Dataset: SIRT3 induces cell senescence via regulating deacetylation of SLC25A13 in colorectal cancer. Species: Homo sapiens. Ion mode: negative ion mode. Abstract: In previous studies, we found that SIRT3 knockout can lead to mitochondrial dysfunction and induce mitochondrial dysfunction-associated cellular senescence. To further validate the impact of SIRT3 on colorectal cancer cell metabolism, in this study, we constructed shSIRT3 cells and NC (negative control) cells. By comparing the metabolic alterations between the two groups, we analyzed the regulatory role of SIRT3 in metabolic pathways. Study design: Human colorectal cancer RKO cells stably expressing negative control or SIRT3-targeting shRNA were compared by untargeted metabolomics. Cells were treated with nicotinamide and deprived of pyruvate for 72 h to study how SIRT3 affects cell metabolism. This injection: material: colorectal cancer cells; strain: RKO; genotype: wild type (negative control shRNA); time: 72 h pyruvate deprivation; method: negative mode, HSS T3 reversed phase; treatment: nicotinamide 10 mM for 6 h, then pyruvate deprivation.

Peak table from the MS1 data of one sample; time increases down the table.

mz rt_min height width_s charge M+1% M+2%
345.0690 1.43 1.5e5 7 - - -
308.9769 1.45 9.2e5 35 - - -
159.8583 1.45 7.3e5 18 - - -
249.8646 1.45 6.1e5 10 - - -
274.1034 1.45 2.9e5 9 - - -
162.9552 1.45 2.4e5 5 - - -
248.9593 1.45 2.3e5 4 - - -
149.0226 1.45 2.3e5 9 - - -
306.8863 1.45 1.8e5 8 - - -
276.9121 1.45 1.5e5 7 - - -
200.9637 1.46 6.6e5 19 - - -
258.9955 1.46 4.2e5 9 - - -
186.9633 1.46 3.2e5 19 - - -
305.0191 1.46 3.1e5 3 - - -
141.9107 1.46 2.3e5 8 - - -
158.0134 1.46 2.3e5 6 - - -
172.9840 1.46 2.3e5 6 - - -
288.0646 1.46 1.6e5 22 - - -
258.0585 1.48 8.7e5 8 - - -
166.0162 1.48 5.6e5 12 - - -
399.0446 1.48 2.7e5 24 - - -
276.9695 1.48 2.4e5 14 - - -
149.0074 1.48 1.8e5 11 - - -
88.9951 1.49 1.7e6 8 - - -
122.8923 1.49 1.5e6 18 - - -
89.0192 1.49 1.5e6 5 - - -
116.0698 1.49 5.8e5 21 - - -
214.9690 1.49 4.2e5 9 - - -
231.0221 1.49 3.5e5 9 - - -
275.8883 1.49 2.7e5 8 - - -
266.9408 1.49 2.7e5 9 - - -
127.8683 1.49 2.4e5 10 - - -
144.0284 1.49 2.2e5 20 - - -
204.9401 1.49 2.2e5 9 - - -
289.9251 1.49 2.0e5 6 - - -
695.9673 1.49 1.9e5 8 - - -
335.9305 1.49 1.8e5 6 - - -
216.8927 1.49 1.7e5 8 - - -
157.8612 1.51 1.4e6 14 - - -
251.8618 1.51 5.5e5 15 - - -
